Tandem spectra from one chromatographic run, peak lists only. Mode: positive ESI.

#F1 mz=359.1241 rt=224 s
99.983	4
105.031	22
105.071	4
106.036	3
124.043	4
130.030	4
141.028	3
141.092	4
163.075	100
164.079	6
178.075	3
191.067	3
200.075	3
203.136	3
208.077	3
221.114	4
223.041	3
226.060	3
264.101	4
271.103	3
294.096	3
297.077	3
311.187	3
325.200	4
329.095	5
333.132	5
339.258	3
359.121	54

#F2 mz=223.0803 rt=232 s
91.053	10
95.084	10
105.032	29
105.067	8
106.035	8
119.083	9
129.025	9
150.979	13
154.983	7
160.992	13
164.980	8
173.198	7
175.010	8
177.129	8
178.998	21
196.056	9
197.009	46
198.019	7
200.089	7
203.140	15
205.066	13
206.115	7
207.135	13
212.080	8
214.078	10
215.023	19
217.022	7
223.080	100

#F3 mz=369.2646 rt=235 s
109.099	11
110.949	9
127.108	10
137.127	10
149.090	10
151.108	14
167.106	10
171.100	11
183.095	13
185.112	21
218.090	11
222.116	12
225.112	11
249.216	11
258.095	11
273.121	37
274.085	17
277.213	43
278.221	15
283.086	12
290.025	10
320.106	13
331.231	10
350.144	10
351.253	27
367.137	47
367.209	100
369.262	31

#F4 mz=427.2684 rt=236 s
105.034	12
109.060	12
127.110	8
133.102	12
147.114	10
184.104	7
222.113	7
223.142	8
227.136	7
233.077	18
234.111	7
236.132	10
245.068	7
249.147	7
263.088	7
273.169	8
291.188	9
293.180	7
302.132	7
324.132	10
331.120	7
331.988	9
332.669	8
335.218	8
393.112	9
411.232	8
425.258	13
427.266	100

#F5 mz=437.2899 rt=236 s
149.097	6
157.086	6
166.072	5
183.054	5
193.009	5
195.137	5
198.103	5
205.143	5
207.095	5
209.078	5
223.092	10
227.124	5
237.107	5
243.091	5
244.114	5
245.096	5
250.149	5
259.154	5
260.206	7
277.134	5
277.210	12
297.005	6
331.184	5
410.128	5
435.189	6
435.230	18
435.267	14
437.286	100

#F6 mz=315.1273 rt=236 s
105.031	47
106.036	5
107.049	6
117.002	5
123.046	6
125.099	4
127.005	6
133.099	4
139.068	5
149.059	100
149.090	5
150.060	14
153.088	5
164.115	5
177.088	17
210.090	5
212.200	38
213.204	8
217.092	5
224.090	5
228.102	6
228.135	5
234.071	5
242.056	5
243.170	5
286.142	5
299.085	5
313.159	7

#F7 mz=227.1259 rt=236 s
99.042	2
99.078	2
100.046	2
105.032	8
108.091	3
109.100	9
113.060	3
123.078	4
133.108	3
149.059	14
151.111	4
151.934	2
155.102	2
156.041	2
167.073	2
167.110	3
171.106	2
173.130	2
175.112	2
180.067	2
192.091	3
204.088	3
207.062	2
208.102	4
209.155	4
217.084	2
218.129	2
227.124	100

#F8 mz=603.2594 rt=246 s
107.090	3
123.078	3
162.094	3
163.071	6
177.080	3
185.109	4
188.130	4
195.100	5
207.121	3
211.060	3
237.077	5
245.158	3
261.108	29
273.143	4
292.166	3
365.134	100
365.187	6
366.136	35
367.136	4
369.221	4
387.202	4
418.415	4
431.148	5
514.247	3
530.116	3
549.309	3
569.288	6
583.184	4

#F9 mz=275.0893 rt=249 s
93.069	7
95.082	8
101.063	7
105.031	8
107.084	7
111.083	8
121.100	8
123.079	7
141.087	7
147.125	8
149.134	9
155.104	8
161.131	7
163.109	7
171.111	12
175.147	8
177.065	10
178.130	7
179.143	14
201.110	8
205.072	8
217.080	13
229.085	8
237.089	8
249.225	7
273.163	8
273.190	7
275.089	100

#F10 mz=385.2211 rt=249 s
107.082	9
124.071	7
124.994	7
141.092	8
148.050	8
161.023	7
197.069	7
221.053	8
227.100	8
243.174	7
285.167	7
288.099	8
289.146	10
290.161	9
298.099	8
301.058	9
311.152	7
347.235	8
349.197	12
351.222	10
367.116	12
368.241	11
369.263	10
377.723	8
383.108	14
383.204	13
383.243	12
385.219	100

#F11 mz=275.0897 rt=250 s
91.055	7
93.071	5
95.087	5
121.098	6
149.131	5
161.133	6
171.111	7
173.098	5
175.150	5
177.129	6
179.105	5
183.113	6
185.099	10
202.122	6
207.010	5
207.078	6
212.973	6
217.079	13
218.084	6
221.163	8
223.112	7
241.192	6
259.028	5
259.202	6
261.041	5
273.107	6
273.171	18
275.090	100

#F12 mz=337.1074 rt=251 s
105.031	5
121.095	4
123.017	5
132.968	4
134.096	5
145.023	4
150.984	4
167.039	4
168.987	4
178.128	4
183.097	5
191.100	4
203.149	4
209.114	4
217.090	4
221.100	4
221.965	5
230.085	5
239.104	5
266.988	5
277.167	4
297.060	4
299.020	4
303.187	4
321.165	4
335.180	6
335.221	11
337.103	100

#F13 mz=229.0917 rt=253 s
105.031	7
109.097	12
127.074	11
127.108	14
133.104	7
141.024	7
147.036	10
149.060	18
151.041	9
151.109	8
167.000	12
167.140	10
168.058	7
174.070	11
185.013	8
185.072	7
187.119	16
189.091	7
199.100	8
202.067	18
203.033	8
209.151	19
210.154	16
211.172	12
219.121	8
227.092	8
227.124	11
229.089	100

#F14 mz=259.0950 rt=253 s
105.033	1
106.036	2
118.093	1
125.094	1
132.078	1
135.007	1
137.056	2
153.085	1
163.080	1
164.076	1
179.002	1
182.084	1
184.075	1
197.077	1
205.152	1
216.142	1
217.080	1
223.172	1
225.094	1
225.148	1
227.050	1
227.158	1
233.072	1
241.101	1
243.081	1
243.172	1
259.093	100

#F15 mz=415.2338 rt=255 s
91.049	12
95.046	8
97.100	8
137.092	9
163.073	8
171.061	9
171.099	19
183.103	13
189.111	17
201.117	8
207.070	8
207.138	9
216.094	8
220.114	9
222.060	9
224.113	9
227.126	31
228.130	8
261.110	45
268.149	9
371.072	8
379.239	14
383.198	8
395.243	11
397.223	18
398.230	12
401.223	14
415.232	100

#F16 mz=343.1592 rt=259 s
103.051	6
105.032	50
127.074	6
129.075	6
137.095	6
151.114	7
153.125	9
163.073	100
164.077	30
179.108	6
182.017	6
189.117	6
190.120	6
211.094	6
212.074	6
241.175	6
246.112	10
249.037	5
260.099	7
273.170	6
283.103	7
283.173	6
287.115	6
287.162	8
300.248	6
307.182	6
325.198	11
327.121	8

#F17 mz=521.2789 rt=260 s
137.059	13
149.058	9
160.990	9
170.095	7
179.004	14
183.068	10
191.111	7
194.071	7
203.027	7
207.135	9
219.087	15
237.100	14
267.082	8
293.210	10
308.154	9
323.076	8
357.173	14
358.160	9
377.160	39
378.166	9
395.172	100
396.169	20
413.184	11
440.125	8
498.469	7
498.500	12
519.287	8
519.330	29

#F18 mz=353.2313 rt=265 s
109.064	2
131.006	2
142.088	2
149.091	3
153.088	2
160.987	2
166.064	2
167.114	2
173.132	2
177.057	2
177.090	3
191.133	2
195.050	2
211.062	2
230.079	2
235.134	2
236.098	2
251.123	3
267.160	2
274.137	2
275.128	2
285.095	3
288.906	2
315.188	2
323.169	2
351.097	7
351.211	66
353.228	100

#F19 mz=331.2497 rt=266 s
91.052	9
105.033	13
106.036	12
109.066	9
109.099	10
111.039	9
113.094	11
143.080	14
149.058	100
150.061	16
151.108	10
157.120	25
165.125	17
167.104	12
177.088	24
178.127	14
185.118	18
195.138	13
201.106	10
211.133	22
223.124	16
275.198	24
277.212	23
293.211	50
294.213	39
295.222	44
311.222	17
312.220	17

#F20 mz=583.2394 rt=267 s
103.072	12
107.086	15
117.073	10
118.073	10
139.036	11
146.092	19
159.028	10
174.101	11
177.110	17
188.102	16
191.119	10
199.122	10
224.147	10
239.025	10
261.108	18
265.166	10
302.274	11
303.045	10
365.132	11
366.410	12
405.254	11
465.125	10
533.312	11
580.361	10
580.682	10
581.307	11
581.363	35
583.237	100

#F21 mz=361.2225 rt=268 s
105.033	14
119.084	3
121.098	4
133.101	3
137.135	5
143.106	39
153.088	4
163.074	100
164.079	11
167.071	4
179.071	3
201.115	5
209.113	3
211.144	3
216.188	3
236.089	2
269.072	3
271.151	12
272.159	4
289.162	3
291.184	4
309.202	3
321.101	3
322.144	3
325.202	3
325.238	3
343.209	4
344.207	4

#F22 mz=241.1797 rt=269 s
105.032	41
106.036	9
111.077	8
117.088	8
123.083	7
124.078	8
125.094	7
147.077	7
150.099	9
154.093	7
163.074	100
164.080	20
165.077	8
166.100	7
170.976	8
179.105	7
180.150	8
181.152	7
201.118	8
203.143	7
205.154	8
207.130	7
209.071	9
209.112	8
210.128	7
223.089	14
223.118	9
223.169	12

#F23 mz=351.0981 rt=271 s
91.053	4
105.033	18
123.041	5
125.097	4
139.074	4
147.082	5
167.060	4
169.137	4
175.013	4
177.089	31
193.090	4
195.112	4
209.152	4
238.057	4
251.159	4
254.101	4
254.146	4
279.113	5
285.278	4
289.224	4
305.174	4
313.169	6
315.198	5
317.178	4
333.199	6
349.159	8
349.196	30
351.095	100

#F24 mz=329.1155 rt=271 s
105.032	20
106.039	7
107.084	7
117.065	6
143.090	7
146.100	7
149.059	65
157.094	7
159.081	6
163.114	6
177.089	100
178.094	24
195.137	9
207.101	7
214.100	8
230.064	6
233.160	7
237.159	7
285.174	8
291.093	6
291.188	17
293.208	22
294.209	13
296.115	7
309.203	7
311.219	27
318.177	7
327.080	16

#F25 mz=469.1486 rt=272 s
106.066	1
132.003	1
139.075	1
145.099	2
163.075	1
177.121	1
201.131	1
207.098	1
209.126	1
217.078	2
221.112	1
227.126	2
234.083	1
239.089	1
257.191	1
261.109	2
273.186	1
277.178	1
351.235	1
368.210	1
379.243	1
401.218	1
416.259	1
433.254	1
451.273	1
466.243	3
467.253	3
469.146	100

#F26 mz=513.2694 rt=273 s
99.044	5
141.094	5
145.099	5
187.144	4
197.010	8
210.105	5
211.135	4
229.115	5
249.012	4
273.176	5
281.053	5
295.182	5
309.164	5
321.105	8
331.191	4
333.261	5
341.047	4
350.091	4
351.091	4
356.169	5
363.152	4
364.172	6
387.199	7
417.716	5
464.317	5
511.218	6
511.320	7
513.266	100

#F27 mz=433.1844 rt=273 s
106.038	5
109.098	4
119.082	5
125.052	5
129.075	4
169.122	5
177.087	7
195.103	5
211.057	6
223.163	5
228.102	4
233.086	5
237.086	5
246.137	4
269.107	4
298.109	5
312.198	4
319.184	5
323.201	5
324.081	4
356.177	5
377.161	7
377.275	5
389.196	5
399.233	11
413.255	5
431.238	8
433.181	100

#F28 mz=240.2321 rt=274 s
92.052	5
95.088	7
105.031	43
106.035	18
107.078	5
118.069	5
121.100	5
135.115	5
141.087	6
151.146	5
163.075	52
164.078	8
167.145	7
177.063	5
179.002	6
191.199	6
197.004	8
202.014	5
202.133	7
209.097	9
220.215	6
221.074	7
221.163	5
222.068	5
222.866	5
224.176	7
231.063	6
240.230	100

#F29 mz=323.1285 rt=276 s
105.069	7
107.047	7
115.052	12
120.018	10
135.114	14
149.904	8
155.106	7
161.020	8
168.040	9
185.064	14
189.066	7
195.102	8
204.074	7
207.144	7
215.061	8
217.085	8
223.178	7
229.086	48
230.091	8
237.094	8
241.084	30
280.061	9
281.114	17
292.105	7
321.103	10
321.159	11
321.202	10
323.126	100

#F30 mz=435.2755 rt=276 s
109.099	8
116.024	8
116.058	8
135.118	8
165.159	8
185.115	9
217.135	9
227.059	9
227.126	29
229.144	18
265.121	9
267.118	9
284.091	11
293.149	9
319.192	12
329.021	9
342.164	12
375.213	15
381.287	10
391.132	9
399.233	25
400.240	13
401.237	13
417.115	9
433.181	43
433.252	16
433.684	10
435.270	100

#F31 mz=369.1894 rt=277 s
95.048	1
128.087	1
129.070	1
133.104	2
151.116	1
157.086	1
167.106	3
171.098	1
189.094	2
204.105	2
209.151	2
223.921	1
235.018	1
249.076	1
251.046	12
280.247	1
281.140	1
283.112	1
293.173	1
295.151	1
309.209	2
333.198	2
351.167	1
352.711	2
355.200	3
367.142	7
367.209	7
369.187	100

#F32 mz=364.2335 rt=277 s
96.068	20
101.061	19
109.100	21
122.104	20
129.090	100
147.034	25
149.094	20
153.125	21
164.080	21
165.039	22
165.078	38
166.999	22
173.122	22
189.124	31
206.084	20
213.161	20
221.118	23
225.151	20
243.100	22
251.042	93
262.080	20
265.118	72
273.162	23
277.220	22
291.197	32
327.231	22
329.194	47
362.210	21

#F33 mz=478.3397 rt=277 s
91.055	7
105.071	7
133.103	12
137.097	9
143.106	8
197.007	7
211.149	8
229.148	8
239.169	7
256.159	14
265.114	7
273.168	8
275.087	10
275.175	8
281.140	8
291.172	8
307.192	9
316.281	57
317.280	12
335.275	7
345.283	9
401.215	10
418.155	7
461.293	9
475.281	29
476.270	15
476.308	10
478.334	100

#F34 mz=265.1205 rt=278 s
101.059	1
111.042	1
123.012	1
123.048	1
124.020	1
125.101	1
129.021	2
141.020	4
147.032	4
157.017	1
159.030	1
165.041	1
166.046	1
167.000	2
183.076	1
185.013	4
201.108	1
203.021	6
204.019	1
213.081	1
221.036	2
223.098	1
229.090	13
238.097	1
239.061	1
250.180	1
257.069	9
265.119	100

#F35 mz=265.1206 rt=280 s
101.059	1
111.042	4
115.010	1
123.011	2
125.057	1
129.054	2
131.088	1
141.020	2
145.017	1
147.032	3
156.051	2
159.031	2
160.078	1
161.048	1
167.001	2
183.102	2
185.009	5
193.167	1
203.020	5
213.078	2
221.034	2
229.089	13
239.057	2
247.131	2
249.144	2
257.068	7
263.113	2
265.118	100

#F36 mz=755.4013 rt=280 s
104.057	4
117.067	4
137.073	6
145.106	5
157.097	7
163.073	5
169.081	4
221.118	4
229.089	17
239.120	8
265.119	100
266.120	7
319.189	4
331.119	4
440.067	5
455.757	4
491.298	4
510.257	72
510.759	33
511.261	9
511.758	14
512.246	7
548.315	5
587.280	4
620.097	5
752.375	8
753.349	6
753.459	5

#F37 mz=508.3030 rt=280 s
101.059	8
111.043	23
127.110	1
129.052	9
137.095	2
173.103	1
183.102	2
201.111	20
202.113	3
265.116	7
273.169	100
274.171	16
275.170	3
287.088	2
291.179	5
292.183	2
383.213	2
401.215	69
402.217	19
403.219	4
471.349	2
473.272	87
474.276	21
475.276	5
476.279	2
491.282	10
492.284	4
505.284	2

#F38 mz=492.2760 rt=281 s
101.059	7
102.059	9
111.044	15
112.046	5
113.047	3
129.052	7
152.037	3
183.101	3
186.150	3
201.110	38
257.140	5
273.169	100
273.239	3
274.171	20
275.173	8
289.173	3
291.173	6
319.146	3
401.216	92
402.217	33
403.214	8
457.239	4
471.250	4
473.272	63
474.275	6
475.268	8
476.242	4
489.282	4

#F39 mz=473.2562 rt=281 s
93.068	19
101.058	25
111.043	28
125.097	14
129.023	14
129.052	15
177.089	33
183.096	15
242.182	15
253.140	51
261.108	57
262.119	18
265.140	19
273.168	31
274.183	16
277.120	15
277.144	20
297.065	35
298.192	15
303.090	16
319.217	19
354.202	20
389.086	16
401.214	100
402.219	42
441.244	24
453.255	26
471.251	24

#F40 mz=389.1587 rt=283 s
93.073	3
105.031	2
132.980	3
149.060	11
150.062	5
155.109	2
177.088	3
179.105	3
185.045	3
189.113	3
195.108	3
209.132	2
211.054	2
223.092	3
229.064	2
251.045	5
276.148	3
292.129	2
310.147	3
317.104	2
333.239	3
343.165	3
354.165	3
370.141	3
371.251	3
373.186	4
387.203	4
389.155	100

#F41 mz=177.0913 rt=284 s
105.033	71
106.036	6
109.095	1
117.071	1
122.157	1
123.043	12
124.046	4
125.070	1
129.018	1
131.088	1
135.040	1
139.014	1
145.023	1
147.025	1
148.123	1
149.017	1
149.068	1
150.131	1
159.118	1
160.987	1
161.088	1
163.029	1
177.090	100

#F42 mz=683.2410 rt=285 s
105.031	6
111.041	5
141.021	9
159.031	7
160.990	11
167.000	8
177.088	13
179.002	9
185.012	12
189.003	6
197.010	11
203.021	10
239.058	20
240.062	5
251.049	5
257.069	11
258.072	5
275.078	12
307.050	5
342.120	6
343.127	6
345.130	55
361.099	25
362.101	7
365.134	29
379.106	31
380.109	13
683.237	100

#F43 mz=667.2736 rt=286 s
105.033	3
113.061	4
129.069	4
133.101	3
141.087	3
149.102	3
177.090	6
189.001	3
225.130	3
261.192	3
276.155	3
319.178	3
321.200	6
345.129	100
346.134	20
347.133	6
347.225	3
353.230	6
365.123	6
445.027	4
467.238	3
473.147	3
508.269	3
569.322	3
649.308	4
664.419	3
665.347	3
665.405	3

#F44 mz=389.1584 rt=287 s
91.053	2
105.031	6
119.082	2
123.116	2
125.092	2
132.049	2
153.132	3
169.021	2
172.103	2
177.089	4
178.096	2
187.095	2
189.110	2
199.136	2
203.101	2
207.058	2
225.145	3
259.206	2
264.114	2
270.953	2
273.027	5
274.027	3
295.212	2
299.181	2
322.397	2
382.653	2
387.174	8
389.155	100

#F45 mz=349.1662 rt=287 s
119.048	40
125.094	40
128.123	49
131.086	42
153.090	100
154.093	44
156.103	71
173.085	42
178.090	40
195.100	47
208.112	51
209.089	42
223.096	49
223.139	49
225.092	40
246.093	42
259.098	71
262.882	47
277.140	51
277.223	42
278.124	42
311.065	56
327.184	44
333.172	42
333.297	44
347.146	53
347.179	80
347.221	62

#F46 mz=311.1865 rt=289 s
91.055	10
95.053	11
121.101	16
123.118	10
125.095	30
135.113	17
149.093	14
169.120	14
171.099	10
173.129	14
191.105	12
191.137	13
193.124	16
205.160	14
209.114	38
209.147	14
210.120	12
237.110	55
238.110	10
255.120	33
273.193	11
275.198	100
276.203	13
277.185	10
293.211	23
294.214	21
309.207	13
311.186	14

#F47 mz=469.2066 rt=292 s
105.035	9
105.067	6
110.069	6
119.082	10
123.044	9
125.103	7
127.074	7
133.065	7
147.114	19
151.114	6
153.095	12
177.089	17
201.159	11
217.107	6
261.129	10
277.176	8
285.184	6
295.231	8
312.145	8
335.198	6
349.163	8
409.182	13
410.183	7
435.303	8
453.252	12
455.223	9
462.825	6
469.204	100

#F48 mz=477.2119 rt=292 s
105.032	5
127.072	4
143.087	4
143.109	4
159.078	4
161.058	4
163.070	6
177.090	10
183.999	4
189.122	7
197.110	4
209.083	4
209.117	4
211.071	4
227.049	6
229.148	4
261.109	5
263.081	4
275.165	4
275.204	4
287.195	4
299.074	4
340.684	4
434.131	4
459.315	5
473.731	4
475.265	7
477.210	100

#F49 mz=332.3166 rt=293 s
105.030	13
111.079	6
113.093	6
115.109	6
135.079	9
143.113	6
146.116	6
149.059	100
150.062	19
155.107	6
179.108	6
208.141	6
223.088	12
224.171	6
233.226	7
266.220	6
270.282	12
276.075	5
279.226	16
285.184	6
292.129	6
294.213	6
295.230	11
297.202	19
298.205	6
310.115	5
312.232	16
332.315	64

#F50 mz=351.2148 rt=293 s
105.037	6
125.056	6
135.076	6
147.978	5
161.131	5
163.071	5
171.030	6
177.097	6
183.084	5
193.081	6
200.055	6
202.102	6
204.139	5
210.110	7
221.160	5
242.198	5
249.146	5
251.041	5
273.140	6
276.201	5
281.236	6
299.198	5
310.048	5
331.314	5
332.249	6
349.156	6
349.192	22
351.211	100

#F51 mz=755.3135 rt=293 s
117.071	7
119.084	6
133.098	8
143.084	9
155.082	8
187.100	6
193.100	9
195.117	10
200.094	7
201.091	7
228.132	8
248.138	7
253.158	11
271.166	6
287.128	7
374.205	6
377.243	8
417.094	8
417.208	8
446.253	6
483.710	6
515.216	8
590.342	6
600.978	6
635.304	6
655.231	6
723.466	7
755.310	100

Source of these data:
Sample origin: Homo sapiens
MS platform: maXis
Study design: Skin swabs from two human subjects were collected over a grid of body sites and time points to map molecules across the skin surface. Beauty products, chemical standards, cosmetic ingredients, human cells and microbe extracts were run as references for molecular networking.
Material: skin swab
Data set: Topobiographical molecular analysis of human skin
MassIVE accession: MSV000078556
